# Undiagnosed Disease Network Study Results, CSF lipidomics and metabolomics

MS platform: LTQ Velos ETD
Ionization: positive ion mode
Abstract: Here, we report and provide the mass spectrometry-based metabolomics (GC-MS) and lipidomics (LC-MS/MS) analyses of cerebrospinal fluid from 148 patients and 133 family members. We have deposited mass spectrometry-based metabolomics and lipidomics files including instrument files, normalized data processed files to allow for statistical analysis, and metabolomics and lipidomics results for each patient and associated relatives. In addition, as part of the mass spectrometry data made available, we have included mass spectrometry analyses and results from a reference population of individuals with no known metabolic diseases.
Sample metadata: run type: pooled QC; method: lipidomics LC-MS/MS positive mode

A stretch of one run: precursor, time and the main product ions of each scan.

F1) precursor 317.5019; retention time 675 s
(95.1254,100)|(107.1073,3)|(123.1201,3)|(128.1530,4)|(137.0731,6)|
(138.0245,4)|(142.1271,8)|(149.1172,3)|(158.1983,9)|(190.2337,13)|
(219.2120,4)|(257.1330,4)|(286.7253,5)|(314.2893,3)

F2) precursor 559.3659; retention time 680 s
(241.0511,14)|(269.1118,8)|(371.1439,8)|(405.4600,10)|(415.1897,5)|
(429.1615,7)|(438.2136,11)|(447.4648,6)|(474.3045,17)|(499.3963,22)|
(500.8524,9)|(501.4874,12)|(503.2458,84)|(513.2875,7)|(515.2596,9)|
(517.7724,9)|(523.4380,12)|(531.2302,5)|(540.3065,12)|(541.4351,100)|
(542.4150,27)|(559.3718,57)

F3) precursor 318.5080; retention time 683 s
(99.1199,68)|(115.1298,46)|(123.0738,57)|(188.1900,48)|(249.2265,50)|
(272.1463,100)|(301.2635,64)

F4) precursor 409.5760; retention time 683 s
(109.1471,100)|(376.7556,42)|(378.2672,6)

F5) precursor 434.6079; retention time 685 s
(134.1337,100)

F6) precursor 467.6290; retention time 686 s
(95.0856,100)|(109.1016,98)|(177.1689,26)|(254.8580,32)|(258.0248,30)|
(281.1042,35)|(293.8165,37)|(325.3419,32)|(411.0921,45)

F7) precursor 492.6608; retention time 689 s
(123.0974,12)|(173.1212,13)|(210.0656,13)|(362.4146,11)|(405.2419,24)|
(408.0504,13)|(418.5151,14)|(431.4188,22)|(432.4396,44)|(433.1772,34)|
(434.0752,36)|(434.8073,49)|(447.3965,66)|(448.2738,17)|(449.1806,14)|
(451.4269,12)|(456.3104,34)|(457.2663,38)|(462.8075,17)|(464.4838,55)|
(474.3237,100)|(475.3155,83)

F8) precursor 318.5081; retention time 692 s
(108.1362,26)|(127.1414,100)|(138.0544,15)|(157.1638,23)|(169.8313,22)|
(203.2367,15)|(205.0139,32)|(215.1163,16)|(233.0854,23)|(238.2863,44)|
(276.1752,28)|(286.0598,19)|(299.2918,35)

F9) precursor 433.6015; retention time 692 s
(133.1275,36)|(134.1337,100)

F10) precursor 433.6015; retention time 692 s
(133.1078,34)|(134.0787,100)|(416.2654,6)

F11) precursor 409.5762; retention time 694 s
(109.0907,100)|(349.3445,29)|(354.2213,5)|(391.3182,25)|(392.1437,4)

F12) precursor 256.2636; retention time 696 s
(80.9589,4)|(100.0822,5)|(114.8510,5)|(137.0899,7)|(143.0494,6)|
(150.0758,3)|(157.1550,5)|(158.1854,4)|(183.1687,4)|(196.1841,9)|
(198.1973,10)|(203.2224,17)|(210.2166,5)|(214.2261,3)|(219.1295,7)|
(220.2437,7)|(221.1877,38)|(228.2867,4)|(238.1312,48)|(239.1676,100)

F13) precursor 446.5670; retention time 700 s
(104.0958,9)|(105.0745,5)|(128.0800,10)|(147.0958,100)

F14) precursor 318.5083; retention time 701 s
(77.1010,6)|(96.0789,10)|(97.0122,5)|(110.1434,6)|(111.1275,100)|
(147.0811,4)|(150.1859,7)|(157.2000,13)|(181.9528,3)|(215.2480,5)|
(240.2979,4)|(248.2003,6)|(283.1211,10)|(299.9037,4)|(301.0128,15)|
(315.0281,6)

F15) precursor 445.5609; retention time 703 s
(104.0563,10)|(105.0800,5)|(128.0543,15)|(146.0769,8)|(147.1143,100)

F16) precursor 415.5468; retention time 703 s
(115.0746,100)

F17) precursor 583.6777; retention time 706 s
(219.1900,13)|(385.2717,9)|(415.2880,8)|(423.3284,8)|(433.3297,14)|
(440.4082,12)|(451.2044,14)|(459.3519,8)|(495.3336,14)|(496.3239,11)|
(501.3509,9)|(509.4257,14)|(523.3583,15)|(524.6116,42)|(525.6796,100)|
(537.4066,8)|(538.2143,17)|(561.3389,9)|(565.3567,28)|(566.2260,29)|
(573.9931,19)|(575.2445,9)

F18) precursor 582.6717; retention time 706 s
(311.2387,13)|(437.1902,10)|(453.3219,13)|(465.3486,10)|(495.3567,15)|
(496.5132,15)|(497.5052,32)|(508.2825,10)|(519.2401,14)|(522.3300,65)|
(523.3879,30)|(524.5270,76)|(525.2424,25)|(526.2336,82)|(538.3487,11)|
(546.3284,25)|(547.1591,37)|(556.5224,12)|(563.7794,23)|(564.4733,64)|
(565.3783,100)|(566.0789,11)

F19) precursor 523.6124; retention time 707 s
(163.1820,10)|(164.1723,10)|(204.1935,6)|(205.1983,39)|(206.1773,48)|
(207.1642,10)|(223.2161,55)|(224.1839,100)|(462.6967,36)|(489.8443,4)|
(490.7332,81)|(503.7182,7)|(504.6772,47)

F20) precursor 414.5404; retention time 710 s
(114.0753,3)|(115.0329,100)|(301.1753,4)

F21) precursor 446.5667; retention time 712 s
(104.0900,8)|(105.1137,4)|(128.1122,15)|(146.1233,4)|(147.0822,100)|
(430.1953,11)

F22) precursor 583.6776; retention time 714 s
(219.1983,37)|(253.0788,22)|(321.3445,18)|(328.9894,20)|(334.3279,18)|
(342.2803,27)|(381.2490,21)|(441.0529,18)|(467.3904,38)|(477.4590,21)|
(483.1343,24)|(495.2310,23)|(520.2471,22)|(521.3141,27)|(523.2313,32)|
(524.6382,49)|(525.5693,100)|(539.1532,18)|(564.1158,81)|(565.3602,46)|
(566.4078,54)|(577.5357,17)

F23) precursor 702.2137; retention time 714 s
(105.9806,5)|(123.9195,6)|(149.0451,11)|(161.0957,6)|(223.0645,24)|
(225.0446,12)|(240.2281,5)|(263.2144,7)|(266.9991,18)|(281.0511,28)|
(285.0104,24)|(299.0600,14)|(304.2056,5)|(311.7028,5)|(341.0192,34)|
(355.0705,100)|(357.0868,5)|(359.0283,21)|(374.4157,6)|(401.8879,6)|
(410.4535,5)|(429.0917,9)

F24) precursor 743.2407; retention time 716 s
(443.4641,12)|(459.5266,18)|(520.4214,13)|(613.5091,19)|(623.4267,27)|
(637.5183,12)|(642.4517,15)|(648.0724,18)|(658.6877,34)|(661.7296,17)|
(669.4692,16)|(682.4561,24)|(683.5443,63)|(684.4717,40)|(685.5168,30)|
(687.5076,16)|(698.8351,19)|(707.5817,23)|(713.5844,17)|(724.6084,25)|
(725.6001,100)|(726.6486,23)

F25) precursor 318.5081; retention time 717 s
(90.0416,10)|(95.1232,100)|(97.0571,8)|(108.1368,11)|(123.1016,4)|
(128.1092,9)|(142.1044,6)|(157.0947,4)|(165.2023,4)|(168.8205,7)|
(182.0636,9)|(207.9377,6)|(233.2854,5)|(257.7805,4)|(272.2017,4)|
(286.2722,6)|(301.2766,15)

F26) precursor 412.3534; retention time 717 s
(146.1644,33)|(284.3446,2)|(412.3576,100)

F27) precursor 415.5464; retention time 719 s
(115.0259,100)

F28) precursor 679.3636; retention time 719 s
(285.2555,8)|(329.2563,14)|(335.3466,10)|(421.8279,10)|(425.3520,9)|
(519.5359,14)|(593.6830,10)|(594.5153,11)|(597.6072,14)|(605.2755,13)|
(617.3902,17)|(619.6191,32)|(620.6337,25)|(621.4153,95)|(622.0891,13)|
(622.7534,7)|(623.5670,11)|(631.6586,16)|(644.8655,15)|(648.7726,11)|
(661.5759,100)|(662.5813,76)

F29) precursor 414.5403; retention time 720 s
(104.0972,5)|(114.1266,4)|(115.0753,100)|(146.1093,27)|(147.0826,15)

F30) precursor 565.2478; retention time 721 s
(215.1362,4)|(241.2130,4)|(271.1975,10)|(279.1017,5)|(335.1404,16)|
(453.1972,6)|(509.1399,100)|(565.2427,4)

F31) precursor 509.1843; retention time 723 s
(223.0759,13)|(279.1237,9)|(397.0718,4)|(453.1133,100)|(509.1908,17)

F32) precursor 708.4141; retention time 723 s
(304.9122,6)|(462.3644,3)|(541.3583,7)|(548.1298,11)|(573.4072,20)|
(607.1750,10)|(621.2701,100)|(622.4709,18)|(623.3428,6)|(643.2858,6)|
(650.4554,5)|(651.4232,5)|(678.3375,17)|(691.5331,12)

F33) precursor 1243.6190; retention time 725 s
(621.2667,55)|(622.2912,100)|(623.2843,53)

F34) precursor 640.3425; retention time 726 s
(322.0466,6)|(332.3393,3)|(377.2135,5)|(387.0651,18)|(388.1393,32)|
(423.4532,3)|(433.2569,53)|(434.1809,46)|(434.9402,3)|(467.3617,3)|
(520.4251,6)|(552.2813,5)|(554.9206,5)|(558.4437,4)|(583.3107,17)|
(584.3419,37)|(612.1390,5)|(622.3923,22)|(623.3534,100)

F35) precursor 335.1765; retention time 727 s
(205.0980,5)|(213.1980,6)|(215.1836,8)|(223.0873,23)|(243.2138,46)|
(271.2224,43)|(277.1517,8)|(279.1508,100)|(281.1506,7)

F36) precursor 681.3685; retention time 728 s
(566.4677,3)|(621.3698,30)|(622.4707,100)|(625.3363,3)|(639.3932,9)|
(663.6121,7)

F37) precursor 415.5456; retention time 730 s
(115.0408,100)

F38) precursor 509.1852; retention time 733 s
(223.0173,13)|(279.0933,8)|(397.0420,5)|(453.1159,100)|(509.1832,15)

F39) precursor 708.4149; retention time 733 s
(361.0950,15)|(388.3208,13)|(464.2789,7)|(492.5906,9)|(564.1696,6)|
(598.2498,10)|(603.4943,9)|(610.2680,9)|(620.6838,15)|(621.5922,38)|
(622.3856,100)|(623.0849,8)|(641.3957,8)|(648.4506,23)|(649.7660,8)|
(651.1434,6)|(664.3950,13)|(670.4464,7)|(673.6653,6)|(676.5021,11)|
(690.6293,8)|(691.5397,25)

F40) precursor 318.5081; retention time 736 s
(99.0492,25)|(121.1633,38)|(157.0270,35)|(160.1384,39)|(169.1726,18)|
(183.1903,21)|(218.2654,19)|(258.0716,30)|(259.0576,49)|(271.9371,24)|
(274.0985,19)|(283.1753,20)|(290.3407,23)|(300.2654,100)|(301.1250,88)

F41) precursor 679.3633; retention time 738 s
(222.9491,10)|(303.3345,15)|(320.2746,12)|(323.3999,9)|(377.2666,23)|
(397.2739,15)|(518.4485,14)|(529.3896,19)|(531.1841,9)|(534.0960,16)|
(549.4319,39)|(553.2176,12)|(562.5641,11)|(565.0722,9)|(594.2856,26)|
(618.7206,16)|(619.5082,30)|(621.1732,25)|(635.2023,12)|(644.9289,13)|
(661.4762,66)|(662.5665,100)

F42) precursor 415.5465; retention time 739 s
(115.0405,100)

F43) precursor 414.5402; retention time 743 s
(114.0664,4)|(115.0725,100)|(301.1414,4)

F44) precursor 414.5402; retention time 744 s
(114.1065,3)|(115.0588,100)|(301.1207,3)|(302.1298,4)|(397.1786,3)

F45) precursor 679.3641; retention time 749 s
(243.2470,6)|(423.1721,6)|(491.3034,9)|(494.3809,7)|(543.3731,6)|
(547.3566,5)|(549.3615,7)|(583.2345,6)|(594.2972,11)|(598.7894,6)|
(601.3779,5)|(605.4424,9)|(616.2111,7)|(618.2473,8)|(619.3668,31)|
(620.4374,8)|(621.3580,24)|(633.8802,7)|(635.3229,19)|(653.8681,5)|
(661.6087,54)|(662.4801,100)

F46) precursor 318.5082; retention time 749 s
(79.0848,26)|(95.1304,100)|(141.1777,24)|(157.0283,53)|(233.1361,12)|
(237.1426,14)|(238.8050,21)|(257.2209,11)|(257.9825,21)|(259.2658,24)|
(260.1360,10)|(300.2031,61)|(301.2061,78)

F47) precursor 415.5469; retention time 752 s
(115.0038,100)

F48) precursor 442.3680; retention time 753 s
(255.0563,12)|(306.3825,11)|(313.1956,34)|(329.2812,9)|(330.2574,9)|
(354.2851,8)|(357.2447,31)|(358.0678,9)|(368.1661,11)|(369.1452,68)|
(382.1470,49)|(383.0568,30)|(384.2009,9)|(384.9717,15)|(399.1620,10)|
(401.3962,10)|(406.2245,14)|(407.0669,14)|(424.2648,100)|(425.2857,51)|
(434.0061,9)|(442.3638,61)

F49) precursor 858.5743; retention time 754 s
(640.1478,35)|(661.1552,21)|(699.4522,21)|(713.2525,19)|(721.6993,49)|
(728.4868,17)|(756.1171,38)|(773.1906,76)|(774.1235,27)|(777.3046,20)|
(781.6134,59)|(782.9413,31)|(784.6777,20)|(796.4341,22)|(798.3881,50)|
(800.3078,100)|(814.3885,45)|(822.3754,37)|(839.3231,27)|(840.5035,64)|
(841.4244,28)|(849.5853,19)

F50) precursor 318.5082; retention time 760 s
(79.0351,18)|(105.1059,11)|(115.1302,16)|(121.1259,9)|(139.1455,9)|
(140.1325,10)|(143.1677,30)|(153.2015,12)|(157.1290,32)|(169.1156,28)|
(204.2297,14)|(258.9650,34)|(270.6971,10)|(300.1880,32)|(301.2494,100)|
(314.1993,9)|(315.6775,13)

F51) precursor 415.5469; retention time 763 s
(115.0427,100)

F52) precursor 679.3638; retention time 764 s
(291.1699,5)|(343.2100,5)|(361.1374,8)|(379.0350,6)|(473.3600,4)|
(507.2419,4)|(579.3398,5)|(589.4264,4)|(594.0613,12)|(595.1823,5)|
(603.2214,6)|(614.4067,4)|(618.5560,7)|(619.3571,20)|(620.1874,5)|
(621.4243,23)|(623.4219,11)|(634.9007,5)|(643.4979,7)|(660.4927,9)|
(661.5465,80)|(662.5531,100)

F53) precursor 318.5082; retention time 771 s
(80.1127,13)|(97.1304,13)|(99.1387,53)|(108.1439,16)|(115.1174,18)|
(125.1249,19)|(155.0258,25)|(157.0849,69)|(159.1423,30)|(169.1981,16)|
(203.1390,25)|(207.1897,53)|(208.1601,20)|(233.1505,16)|(243.0143,37)|
(258.1894,16)|(259.2137,34)|(260.1367,13)|(261.0714,18)|(283.1473,13)|
(300.2545,88)|(301.3273,100)

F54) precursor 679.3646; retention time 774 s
(347.1122,4)|(393.1205,5)|(518.2496,11)|(548.2125,4)|(549.3314,9)|
(591.2196,10)|(593.7252,7)|(594.5856,7)|(595.3044,4)|(597.4413,6)|
(617.3815,6)|(619.4221,15)|(620.6362,7)|(621.3845,19)|(622.3946,7)|
(623.4165,4)|(635.3267,4)|(643.2079,6)|(660.8116,20)|(661.4509,67)|
(662.4196,100)|(664.7971,5)

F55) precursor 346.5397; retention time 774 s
(263.9041,100)|(319.9730,100)

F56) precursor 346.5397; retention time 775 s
(217.2236,3)|(235.0975,4)|(237.2629,4)|(259.3010,3)|(261.1821,9)|
(269.1109,6)|(271.2252,4)|(273.1377,4)|(283.2435,7)|(286.1220,7)|
(287.0475,8)|(288.8397,12)|(290.2839,3)|(291.2046,25)|(295.1855,4)|
(303.1185,8)|(305.0523,8)|(310.1620,5)|(311.2029,11)|(328.2490,37)|
(329.2068,100)|(337.2199,3)

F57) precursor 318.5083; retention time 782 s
(93.9379,10)|(95.1209,100)|(97.1318,9)|(99.0861,20)|(109.1351,15)|
(125.0960,9)|(141.1362,7)|(156.9361,47)|(159.0837,23)|(169.1117,17)|
(175.0362,8)|(204.1080,17)|(230.2544,8)|(242.9546,14)|(258.1593,9)|
(274.0576,8)|(283.2102,10)|(284.7296,7)|(290.1044,16)|(291.2503,8)|
(300.1257,44)|(301.2696,82)

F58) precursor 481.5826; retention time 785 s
(120.0810,10)|(121.0871,79)|(163.0756,3)|(181.1084,100)

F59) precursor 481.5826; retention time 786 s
(120.1007,4)|(121.0752,24)|(181.0810,100)|(420.6608,9)|(449.5400,90)

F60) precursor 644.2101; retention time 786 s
(117.0480,64)|(133.0863,100)|(189.0511,69)|(210.8437,89)|(241.2904,81)|
(368.3531,76)|(439.9600,81)|(506.8432,70)|(518.0162,93)|(519.9063,87)
